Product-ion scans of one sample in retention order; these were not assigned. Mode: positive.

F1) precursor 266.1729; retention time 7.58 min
#Peak m/z  intensity
87.9815  80
96.0813  41
118.0962  76
118.9646  56
121.1001  86
125.1454  82
140.8722  61
153.1322  76
163.0289  85
170.9291  69
176.1219  92
184.8835  51
189.0499  61
191.9847  87
198.9110  69
203.1382  100
212.8590  63
214.9768  94
215.1489  99
219.9955  48
223.9872  52
225.9143  72
233.2251  39
243.9310  70
244.7642  8
246.8911  92
261.0938  56
262.0718  56
264.1656  80
264.2303  63
266.1748  89

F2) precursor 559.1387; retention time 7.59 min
#Peak m/z  intensity
125.9588  20
173.0806  35
184.8889  38
241.0691  27
278.0966  21
317.1908  32
334.6620  21
337.8204  24
343.1641  31
353.1134  32
353.2144  28
379.9897  26
399.0664  27
402.7103  21
437.7555  31
462.2888  28
476.9954  25
498.7093  22
499.1580  26
503.9956  22
511.2867  21
516.6255  20
519.1285  23
522.2420  31
525.8299  20
528.3505  24
532.9828  25
535.0327  32
540.0130  21
541.3079  18
555.4792  19
557.0920  31
559.1334  100

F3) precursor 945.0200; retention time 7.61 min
#Peak m/z  intensity
187.7913  81
304.1085  81
372.9583  53
461.7502  81
475.1986  67
516.0742  91
546.2615  70
559.2942  60
598.6571  74
599.0222  61
601.3854  79
612.1099  75
616.2900  88
626.9866  91
688.1072  77
689.0936  65
697.7671  53
737.9279  89
754.3845  72
769.8245  70
783.4323  58
785.0085  51
785.7387  49
805.6276  63
821.0278  100
834.5502  60
841.0499  56
857.2260  75
857.2784  86
859.4812  54
862.1130  79
883.0938  74
893.8780  63
925.1707  51
942.5907  74
945.0114  98

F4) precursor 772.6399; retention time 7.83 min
#Peak m/z  intensity
152.0708  35
164.0285  34
195.8707  28
219.1702  31
221.1740  31
221.2718  31
228.1930  36
266.7224  46
321.3239  44
322.3123  38
338.3362  29
340.1018  40
341.2288  28
361.3310  29
383.1990  38
385.2380  32
386.2107  31
386.3201  29
392.2025  29
406.3239  36
407.3379  29
408.3044  100
409.3126  54
410.3176  34
424.0853  34
464.2067  34
471.2483  31
490.1647  31
492.1616  29
599.9182  27
608.9499  32
720.7929  30
751.2574  30
753.5598  31
768.5613  27
769.3831  37

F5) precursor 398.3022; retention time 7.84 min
#Peak m/z  intensity
120.9010  32
125.1387  43
132.0192  41
139.1119  33
144.9835  38
158.9984  43
181.1407  34
194.0461  36
207.1349  26
208.9595  46
219.0554  37
233.1310  42
257.1079  28
271.1224  36
293.9351  28
295.1161  30
296.3030  46
298.2612  28
299.1549  41
315.0054  31
315.1582  64
333.3164  58
336.8304  57
350.3401  100
351.8774  39
352.2133  40
352.3402  34
355.9372  27
356.8459  77
358.8249  27
373.1965  32
378.0845  65
379.3657  34
380.2534  50
395.7318  35
396.3572  30

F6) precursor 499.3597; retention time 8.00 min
#Peak m/z  intensity
129.9885  23
158.8129  31
170.0254  26
191.0543  23
191.1121  31
204.1032  24
233.1523  24
284.8102  25
331.8987  31
331.9422  27
333.9710  32
351.3142  27
351.9483  27
366.3503  25
382.3351  23
383.3470  36
385.2263  33
391.9622  42
397.6571  25
400.8246  24
420.7822  36
423.2910  25
427.3519  31
437.7638  23
457.1271  31
457.9754  24
461.8014  26
464.6567  29
477.0735  24
481.1441  28
482.9258  38
496.3307  27
496.8544  24
497.2386  25
497.3882  33
499.3632  100

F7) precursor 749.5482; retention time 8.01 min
#Peak m/z  intensity
142.9906  32
226.2553  29
291.2304  39
307.3672  46
330.9320  30
344.8722  31
356.7782  31
357.1766  29
385.2369  83
386.2443  42
387.1337  41
390.1608  36
393.2628  34
434.0803  49
434.3207  38
445.8659  32
468.4158  38
501.8813  30
518.7706  27
563.6915  27
610.3692  29
629.2397  36
640.7675  33
644.4633  28
647.7039  41
652.1102  33
671.8270  32
676.2111  42
692.9837  27
693.4183  38
745.5876  31
746.4786  33
747.4407  27
747.5405  38
747.9302  41
749.5456  100

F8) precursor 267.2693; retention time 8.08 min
#Peak m/z  intensity
77.9091  60
79.1039  71
91.0545  40
97.9168  49
109.1073  61
116.9750  87
126.9564  71
129.9863  66
141.9865  59
143.0834  93
145.0481  84
159.0135  23
181.1622  49
185.1297  80
201.0233  59
203.1321  91
204.0805  71
219.1290  84
223.9932  63
229.0372  77
229.1094  16
229.2208  66
245.9232  27
252.2389  73
252.3052  100
265.1137  79
265.1431  56
265.2141  64

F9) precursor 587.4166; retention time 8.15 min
#Peak m/z  intensity
163.9267  39
178.8379  28
185.0783  22
191.0351  18
247.2725  22
252.1473  31
255.2487  23
276.1167  18
277.1753  22
332.7980  19
336.7976  29
338.2812  31
340.2852  20
353.9624  23
355.9709  17
366.0686  23
371.7493  21
372.1905  17
380.8043  25
380.8897  22
401.9403  31
411.7451  31
473.8901  24
502.9379  24
544.2133  22
545.0256  18
547.1357  33
547.6104  23
569.4294  23
576.9341  30
581.9852  22
585.2430  23
585.3544  33
585.4069  23
585.4692  33
587.4101  100

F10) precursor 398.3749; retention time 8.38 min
#Peak m/z  intensity
117.0933  15
156.9784  31
168.0677  31
200.2457  26
237.9080  15
246.0885  26
262.7903  21
282.8500  19
286.1377  22
296.1969  26
297.9006  21
303.2939  19
309.8655  19
315.8128  35
317.1589  18
321.0922  27
321.3167  56
322.3087  18
325.7278  18
331.2034  19
332.1815  27
338.3424  100
339.3386  24
340.3439  15
343.2747  26
350.1074  28
357.3119  29
357.8084  27
360.3228  27
361.3310  26
369.1958  20
378.8313  26
381.3634  16
392.1119  16
395.2849  20
396.4008  15

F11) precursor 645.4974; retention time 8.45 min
#Peak m/z  intensity
107.9677  40
123.8382  48
173.0916  42
189.0910  45
220.1637  37
229.1937  26
259.1851  40
261.2385  32
301.1397  27
305.1728  36
305.2681  25
307.1580  31
310.9939  27
311.2114  32
334.2728  31
345.1936  25
361.0588  23
361.2252  30
389.7130  39
428.3846  30
444.9005  25
478.7650  25
507.7982  32
558.6923  36
572.0095  30
583.0558  29
583.4833  32
597.1105  30
602.7080  28
604.9465  23
610.3741  28
631.5969  35
642.4099  34
643.4336  28
643.4740  27
645.4893  100

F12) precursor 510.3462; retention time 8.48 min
#Peak m/z  intensity
137.1320  71
170.0228  64
257.2451  53
293.8908  64
298.1684  95
312.7959  73
314.2398  69
316.8012  61
356.4177  60
373.2195  54
374.8274  60
384.6917  74
389.9290  73
413.2680  100
413.3651  79
421.7292  55
437.1689  66
452.0907  74
453.7796  54
456.1767  55
466.2702  64
467.8220  80
471.0368  76
476.2224  53
493.1196  55
494.1802  53
495.0914  75
499.3358  58
499.3669  66
500.3719  86
502.0284  64
507.8701  76
508.3182  74
508.3676  64
508.4458  55
508.7623  64

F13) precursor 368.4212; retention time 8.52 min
#Peak m/z  intensity
111.0418  20
113.1306  21
136.1347  17
137.1297  13
147.0770  16
147.9926  11
196.9467  15
197.1142  16
226.2583  14
244.0863  24
254.9978  16
257.9793  16
261.2321  23
268.9750  16
270.7459  11
277.2979  17
286.1343  17
294.3171  10
296.7894  20
300.0604  14
305.2403  16
305.2785  12
315.8143  11
344.9756  9
359.2395  11
365.0799  17
365.3726  19
365.9012  17
366.2628  22
366.3351  11
366.3655  19
368.4231  100

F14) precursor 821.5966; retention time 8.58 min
#Peak m/z  intensity
97.1017  38
207.9143  37
261.9076  50
283.8544  39
295.8581  48
313.7887  39
332.7327  34
338.3459  31
354.2880  36
380.4240  33
380.7112  37
385.1717  48
389.1439  42
397.2804  31
407.3456  41
419.8524  55
430.1236  52
440.8571  44
441.2957  49
461.0281  34
482.3927  37
487.0608  43
490.7462  35
536.8976  44
539.7958  45
580.9684  36
611.0180  39
637.4689  43
767.9328  56
777.1207  32
790.0320  37
802.2833  48
814.4869  50
817.7427  48
818.6985  34
821.5989  100

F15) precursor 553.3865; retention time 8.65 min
#Peak m/z  intensity
97.0665  23
111.0250  17
173.0900  21
183.1405  19
214.1290  30
284.3204  19
294.9351  17
295.1708  17
313.1795  18
326.9674  18
328.9666  20
369.7961  19
374.2346  27
382.8876  17
385.1755  27
387.1768  25
410.9262  20
411.1762  17
459.1467  18
465.3559  20
474.3795  23
497.1426  20
505.8862  18
509.8665  19
517.5980  20
529.0023  22
530.4877  23
531.4938  19
535.0097  20
536.5060  17
539.9991  17
542.9380  21
547.6151  20
550.6161  51
551.6332  35
553.3841  100

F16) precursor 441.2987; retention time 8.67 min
#Peak m/z  intensity
123.0030  27
132.9647  24
134.0955  18
137.1367  22
171.1034  25
182.9011  25
184.8916  16
277.2581  24
287.0468  21
297.2076  29
319.8069  18
327.0430  21
332.8706  17
339.7901  22
355.8396  23
356.8308  18
360.1788  17
362.8260  22
374.9044  16
377.3462  26
384.2588  19
385.2497  12
392.3876  33
394.2692  27
395.2730  21
399.2413  19
412.2780  21
422.3013  17
425.0894  20
438.2258  18
439.1272  24
439.1882  23
439.2799  45
439.3372  20
439.3966  18
441.2955  100

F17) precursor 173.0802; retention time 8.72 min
#Peak m/z  intensity
141.0942  24
142.1214  28
143.8696  34
171.0591  27
173.0794  100

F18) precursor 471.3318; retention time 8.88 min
#Peak m/z  intensity
116.0582  41
172.1231  53
173.1204  49
217.1051  53
217.8912  40
220.0722  45
220.8666  42
229.0673  79
248.9643  46
253.1241  34
263.8780  48
275.7533  66
286.8076  62
338.2263  55
346.1625  55
349.8842  64
350.2339  53
352.2357  63
380.4008  51
387.7993  51
399.8376  36
406.3587  45
412.9931  48
424.7696  54
432.9208  57
448.7306  67
455.9048  43
457.0097  64
458.3586  38
466.3003  68
468.5450  58
468.8206  34
469.2427  34
469.3076  43
469.3894  83
471.3283  100

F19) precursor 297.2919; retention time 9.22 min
#Peak m/z  intensity
81.8840  56
90.9786  35
97.1006  46
99.9724  40
109.1032  15
110.8972  10
118.9689  43
127.1133  43
133.0886  38
141.1769  39
184.8970  37
185.8991  60
192.8842  44
211.1417  33
215.0206  36
215.0585  45
216.9791  41
223.1694  37
233.9517  61
239.2813  39
249.0302  31
251.9578  36
252.2294  37
253.2317  46
256.2635  49
256.9166  42
279.2322  41
282.2783  36
289.0621  36
294.9488  25
295.2733  43
297.2899  100

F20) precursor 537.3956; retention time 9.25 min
#Peak m/z  intensity
168.8913  8
207.1035  10
224.0319  9
229.9109  7
243.8503  9
281.3066  7
282.9570  9
283.1779  12
285.1359  7
297.0841  8
301.0569  8
329.7751  7
347.3922  8
371.1664  13
408.8001  8
432.8091  8
434.7519  9
451.2157  8
455.7987  8
457.5073  7
467.3876  7
473.1024  7
476.1487  7
496.3269  7
502.0016  8
507.1261  9
513.9977  8
515.7896  7
516.3046  7
523.3790  7
523.4154  8
526.6147  7
530.9323  8
535.3180  7
535.7184  8
537.3932  100

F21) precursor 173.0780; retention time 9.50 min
#Peak m/z  intensity
84.0909  10
95.8923  11
100.0221  7
100.9573  7
103.8637  14
108.9827  9
120.0430  7
130.0611  10
135.9769  12
136.9900  13
139.9907  7
140.9832  10
158.1269  11
170.8615  4
171.1190  8
171.1476  10
173.0782  100

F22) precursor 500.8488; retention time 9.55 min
#Peak m/z  intensity
177.0496  57
190.8180  67
194.8532  63
202.9030  59
207.9573  54
217.0992  62
217.1315  51
223.8206  58
227.1717  52
231.0916  100
235.1732  75
249.1307  57
262.8387  63
265.9726  51
285.1292  52
296.2003  48
303.0550  60
309.1516  49
321.1956  51
338.3434  58
340.7697  51
369.7884  65
376.3462  63
389.8191  74
399.2134  52
410.1484  57
444.3804  67
456.7886  48
457.1245  48
461.7886  69
478.2951  74
482.1962  49
482.8515  70
495.2906  54
499.0158  56
499.3225  68

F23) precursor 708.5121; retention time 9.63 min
#Peak m/z  intensity
107.9656  35
136.8992  33
199.0794  42
205.1730  37
217.1051  34
240.8777  36
244.1330  30
251.0513  86
265.0165  50
265.9856  38
271.9549  35
299.1446  41
309.3755  31
327.0792  53
328.1049  39
340.8872  32
347.2625  34
350.8260  33
371.1513  31
383.1446  56
439.2181  72
443.1989  36
458.2734  31
491.8704  34
495.2737  36
608.3708  33
663.4577  38
663.5731  38
664.4561  48
670.4615  34
688.2115  40
705.1429  72
705.4935  36
706.1339  92
706.4958  62
708.5110  100

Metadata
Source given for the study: Homo sapiens
Acquired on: maXis
Title: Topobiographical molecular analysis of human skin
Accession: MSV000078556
